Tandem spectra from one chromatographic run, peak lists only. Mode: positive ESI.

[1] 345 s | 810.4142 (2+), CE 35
665.8204, 123
666.5290, 119
680.0659, 791
681.0862, 177
722.5971, 206
723.4838, 52
728.1536, 65
736.3856, 999
737.0701, 760
738.0582, 45
787.8459, 193
788.5093, 115
793.5508, 123
801.7495, 195
994.4736, 72
1065.4519, 108
1066.4662, 76
1164.4517, 282
1165.4668, 168
1166.4858, 55
1221.4935, 121
1222.5699, 62

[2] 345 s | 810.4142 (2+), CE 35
666.1800, 130
680.0597, 475
681.0148, 106
722.6236, 109
736.6099, 999
737.6889, 193
787.8874, 83
788.6960, 111
793.5840, 48
801.9228, 312
994.4873, 33
1065.4368, 67
1066.5009, 39
1164.4399, 165
1165.4739, 125
1166.5320, 41
1221.4604, 63
1222.5586, 51

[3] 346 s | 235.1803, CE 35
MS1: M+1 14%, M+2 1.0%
86.0647, 999
151.0393, 35
166.0813, 236

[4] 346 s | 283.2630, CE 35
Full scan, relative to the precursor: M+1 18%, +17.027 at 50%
93.0333, 44
97.0603, 77
107.0463, 67
111.1242, 53
121.0937, 126
123.1238, 96
125.0802, 36
137.1271, 65
149.1953, 212
151.1366, 82
155.0782, 49
163.0987, 101
165.0690, 65
169.0088, 52
177.2037, 63
183.0896, 34
191.1977, 73
225.0542, 45
241.1769, 46
265.2049, 999
267.0853, 86

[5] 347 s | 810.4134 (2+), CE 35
308.2700, 48
665.7433, 109
666.4482, 103
680.0458, 749
681.0562, 182
722.4421, 126
723.0813, 150
736.3887, 999
737.0468, 859
738.0053, 88
787.8091, 108
788.4875, 187
793.1614, 98
794.1186, 53
801.7455, 216
1065.4827, 116
1066.5052, 81
1164.4678, 303
1165.5303, 188
1166.6221, 64
1221.4871, 113
1222.5021, 92

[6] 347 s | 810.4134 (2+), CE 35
666.0543, 171
680.0693, 735
680.8926, 118
681.4965, 49
722.9059, 233
728.1946, 53
736.3267, 777
737.0495, 999
787.8736, 140
788.6678, 172
793.6036, 68
801.7303, 349
802.5424, 130
994.4617, 68
1065.4435, 115
1066.3911, 62
1164.4156, 310
1165.4957, 194
1166.5276, 67
1221.5056, 94
1222.6010, 72
1223.5056, 45

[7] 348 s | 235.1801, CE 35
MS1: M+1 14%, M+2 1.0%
86.0561, 999
87.0502, 63
166.1092, 191

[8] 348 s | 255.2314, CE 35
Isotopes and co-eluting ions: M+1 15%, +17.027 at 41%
79.0547, 31
81.0308, 178
85.0996, 45
92.9997, 44
99.0405, 40
107.0886, 43
109.0524, 160
111.0206, 63
113.0183, 35
121.1229, 180
123.0853, 213
127.1719, 66
135.1006, 277
137.1729, 110
141.1116, 87
149.1064, 165
155.1224, 34
163.0972, 111
213.0189, 31
219.1989, 564
225.2081, 41
237.1687, 999

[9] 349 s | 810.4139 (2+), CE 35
665.8115, 134
666.5276, 145
680.0280, 738
681.0587, 177
722.6152, 217
723.5632, 58
727.6677, 69
736.3773, 999
737.0472, 879
737.9594, 70
788.1240, 272
793.1860, 72
794.1379, 47
801.7790, 203
994.4028, 74
1065.4153, 129
1066.4557, 68
1164.5228, 373
1165.4906, 165
1166.4569, 75
1221.5447, 110
1222.5138, 92

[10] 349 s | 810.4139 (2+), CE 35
308.2256, 51
666.0798, 178
680.0695, 808
681.0210, 200
722.6794, 204
723.5814, 47
736.3898, 999
737.0507, 903
738.0978, 79
787.8047, 159
788.5240, 168
794.1419, 46
801.7816, 432
802.5415, 120
994.3731, 63
1065.5059, 135
1066.5125, 60
1164.4478, 268
1165.5464, 173
1166.5088, 65
1221.5786, 104
1222.5448, 87

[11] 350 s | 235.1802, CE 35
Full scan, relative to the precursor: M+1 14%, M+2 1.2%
86.0293, 999
87.0977, 63
166.0768, 215

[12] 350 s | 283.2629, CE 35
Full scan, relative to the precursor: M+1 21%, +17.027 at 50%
93.1198, 52
95.0357, 221
97.0586, 66
111.1008, 40
123.1004, 88
135.1682, 246
137.0621, 66
149.1501, 159
151.1830, 73
154.9318, 34
163.1019, 118
165.2056, 56
169.1196, 45
177.2059, 67
191.2204, 67
224.9837, 44
241.0813, 51
247.2323, 523
265.1830, 999
267.0721, 56

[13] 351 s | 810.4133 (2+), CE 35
666.0225, 228
666.9763, 55
680.0285, 775
681.0284, 134
722.6403, 231
727.7753, 62
736.4006, 999
737.0555, 891
738.1280, 65
788.1022, 232
788.8526, 50
793.3636, 52
794.1274, 64
801.8427, 263
994.3906, 65
1065.4791, 122
1066.4570, 59
1164.4761, 295
1165.5505, 182
1166.6332, 44
1221.5793, 119
1222.6279, 82

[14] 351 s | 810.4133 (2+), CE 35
665.8088, 91
666.5430, 154
680.0757, 832
681.0630, 205
722.6679, 214
727.5451, 57
736.3782, 996
737.0717, 999
738.0660, 100
787.8366, 124
788.5753, 215
793.6030, 105
801.8059, 473
802.6024, 84
994.4525, 73
1065.4927, 135
1066.5358, 76
1164.4783, 331
1165.5476, 177
1166.5994, 72
1221.4723, 142
1222.5490, 84

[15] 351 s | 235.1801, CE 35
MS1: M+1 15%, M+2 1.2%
86.0558, 999
87.1129, 56
151.0941, 35
166.1063, 249

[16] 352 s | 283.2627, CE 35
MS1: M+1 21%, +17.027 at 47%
95.0669, 238
97.1210, 61
107.0570, 65
109.0791, 179
110.9767, 49
121.1197, 126
123.1381, 107
135.0883, 259
149.1435, 214
151.1042, 65
155.0312, 40
165.1490, 56
169.0398, 48
183.0941, 30
225.0597, 33
241.0846, 34
247.2266, 540
265.1944, 999
267.0541, 46

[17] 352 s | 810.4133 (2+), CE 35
665.8018, 65
666.5201, 84
680.1176, 579
681.0825, 95
722.3459, 75
723.1529, 80
727.7878, 33
736.5576, 999
737.5516, 237
788.0416, 158
789.0580, 53
793.3063, 65
793.9634, 32
801.9316, 160
994.4460, 58
1065.4268, 96
1066.5647, 35
1164.4901, 212
1165.4758, 118
1166.5869, 38
1221.5356, 77
1222.5002, 43

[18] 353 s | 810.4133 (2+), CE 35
665.7753, 101
666.6484, 132
680.0568, 883
681.0102, 186
722.6130, 235
723.6369, 49
736.3874, 956
737.0707, 999
738.0267, 71
788.1220, 245
793.2180, 85
794.0567, 61
801.4179, 92
802.0685, 456
994.3621, 69
1065.4257, 136
1066.4672, 81
1164.4427, 322
1165.5487, 198
1166.5374, 82
1221.4937, 128
1222.5200, 72

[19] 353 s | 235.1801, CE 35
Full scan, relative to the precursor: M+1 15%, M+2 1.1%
86.0564, 999
87.0916, 57
166.0617, 224
167.1718, 31

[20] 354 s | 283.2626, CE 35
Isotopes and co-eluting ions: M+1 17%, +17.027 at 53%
95.0772, 205
97.0509, 56
107.1379, 43
109.0845, 167
111.1402, 45
123.0702, 101
135.0890, 275
137.1700, 57
149.1768, 176
151.0983, 74
155.1410, 36
163.1654, 125
165.1736, 62
169.1823, 62
177.2194, 82
191.2141, 55
241.0418, 51
247.3011, 566
265.1681, 999
267.0686, 50

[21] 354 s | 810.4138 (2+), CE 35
666.1743, 129
667.0995, 30
680.0777, 490
681.0168, 99
722.5932, 127
723.5521, 36
736.6091, 999
737.6068, 149
788.0519, 145
788.8927, 42
793.3608, 69
801.9066, 156
994.3689, 51
1065.4036, 88
1066.3788, 47
1164.4199, 169
1165.5198, 114
1166.5637, 35
1221.4778, 79
1222.4882, 58

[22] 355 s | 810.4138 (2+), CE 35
665.8692, 76
666.6049, 89
679.8249, 250
680.5641, 341
722.6153, 109
723.5565, 34
728.1489, 47
736.5779, 999
737.5425, 216
788.1019, 153
793.3104, 47
794.0243, 34
801.8033, 276
802.4488, 52
994.4368, 36
1065.5137, 85
1066.5510, 45
1164.4614, 182
1165.4749, 121
1166.5875, 43
1221.4282, 63
1222.4774, 50

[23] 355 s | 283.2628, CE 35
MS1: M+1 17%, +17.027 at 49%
93.1135, 45
95.0666, 247
107.1457, 55
109.1405, 183
111.0299, 47
121.0536, 129
123.0217, 89
135.0864, 270
149.0863, 179
151.1581, 70
163.1784, 110
165.1022, 90
169.0087, 61
177.2234, 78
183.1620, 39
191.2184, 71
225.0486, 44
241.1756, 60
247.2001, 643
255.0098, 33
265.1712, 999
267.0003, 57

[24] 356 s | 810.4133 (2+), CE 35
665.7985, 124
666.6226, 112
679.8863, 500
680.6057, 447
722.5833, 217
723.7014, 54
727.7175, 45
736.3064, 787
737.0607, 999
787.8443, 112
788.5875, 130
792.8368, 55
793.7004, 81
801.7548, 215
994.3835, 59
1065.4994, 128
1066.5632, 57
1164.4526, 315
1165.4788, 190
1166.4978, 71
1221.5319, 112
1222.5634, 98

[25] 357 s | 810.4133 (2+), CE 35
665.8890, 75
666.5333, 74
679.7706, 242
680.6168, 334
722.6476, 137
736.5749, 999
737.4412, 185
738.1079, 40
787.8493, 83
788.6552, 85
793.5729, 62
801.9158, 306
994.5228, 35
1065.3973, 79
1066.4468, 50
1164.4801, 190
1165.5358, 121
1166.5270, 38
1221.4562, 62
1222.4485, 57

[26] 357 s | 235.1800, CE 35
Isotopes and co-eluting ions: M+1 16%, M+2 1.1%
86.0463, 999
87.0948, 70
151.1859, 30
166.0632, 219

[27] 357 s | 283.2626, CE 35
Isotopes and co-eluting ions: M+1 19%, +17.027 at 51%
93.1068, 48
95.1331, 265
97.1068, 102
109.1255, 196
111.0827, 53
123.1483, 103
125.0237, 41
137.0987, 72
149.1504, 205
151.2002, 75
155.1617, 30
163.1844, 134
165.1107, 72
169.1836, 58
177.1869, 79
183.1816, 34
191.2311, 56
205.1206, 37
241.0753, 50
247.2223, 612
265.1661, 999
267.0172, 67

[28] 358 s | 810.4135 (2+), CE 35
666.0803, 122
680.0689, 472
681.0054, 86
722.5911, 118
727.7695, 43
736.1710, 128
736.8348, 999
787.9308, 100
788.6076, 84
793.0843, 38
801.7520, 159
802.4852, 31
994.4216, 41
1065.3843, 68
1066.4640, 45
1164.4596, 200
1165.4575, 93
1166.5176, 36
1221.5425, 60
1222.5200, 54

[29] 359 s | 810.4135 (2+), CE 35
666.1076, 109
667.0705, 31
680.0425, 475
680.8688, 111
681.5418, 30
722.6480, 121
727.7055, 35
736.6082, 999
737.5757, 175
788.1035, 156
788.8255, 46
793.1591, 49
794.0038, 40
801.8292, 284
802.5956, 49
994.3585, 37
1065.4548, 81
1066.4603, 36
1164.4724, 179
1165.5814, 139
1221.5743, 80
1222.5708, 38

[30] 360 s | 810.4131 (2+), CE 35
308.2335, 32
665.8494, 91
666.5627, 67
680.1004, 532
681.0778, 80
722.6176, 149
723.6196, 31
736.5640, 999
737.5282, 210
788.0849, 157
793.2543, 40
794.0088, 38
801.7877, 155
994.3865, 32
1065.4429, 89
1066.5316, 41
1164.4417, 195
1165.4768, 114
1166.4891, 39
1221.5132, 83
1222.4895, 65

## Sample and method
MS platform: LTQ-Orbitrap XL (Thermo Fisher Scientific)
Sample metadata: blank injection
Study: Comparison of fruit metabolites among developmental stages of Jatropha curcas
